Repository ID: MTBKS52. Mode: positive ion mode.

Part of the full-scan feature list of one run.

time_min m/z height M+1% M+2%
4.64 156.966 7.1e0 - -
4.65 137.060 2.6e1 - -
4.65 554.220 2.0e1 - -
4.67 158.002 1.7e1 - -
4.68 758.193 4.4e1 - -
4.68 609.163 3.7e1 - -
4.68 787.198 5.9e1 - -
4.69 577.147 4.1e1 - -
4.69 165.051 3.4e1 - -
4.72 316.039 9.1e0 - -
4.73 159.963 1.2e1 - -
4.74 141.960 4.4e1 - -
4.74 143.953 8.1e0 - -
4.75 625.170 2.3e1 - -
4.76 128.951 5.6e1 - -
4.77 186.958 4.6e1 - -
4.77 117.933 1.1e1 - -
4.78 321.056 4.4e1 23 -
4.79 100.505 1.0e1 - -
4.79 128.949 5.2e1 - -
4.79 577.151 3.6e1 - -
4.80 111.982 2.1e1 - -
4.80 578.168 1.2e1 - -
4.81 111.017 4.0e1 - -
4.81 112.952 8.6e0 - -
4.84 112.016 1.6e1 - -
4.85 806.368 1.6e1 - -
4.85 854.139 5.8e1 - -
4.85 763.177 3.9e1 - -
4.85 145.930 1.8e1 - -
4.85 158.000 1.8e1 - -
4.86 177.054 6.2e1 - -
4.86 678.077 2.9e1 - -
4.86 834.218 1.1e1 - -
4.87 1625.336 2.6e1 - -
4.87 785.170 1.9e1 - -
4.87 812.660 1.7e1 - -
4.87 444.105 1.0e1 - -
4.88 795.131 4.1e1 - -
4.88 1541.404 2.5e1 - -
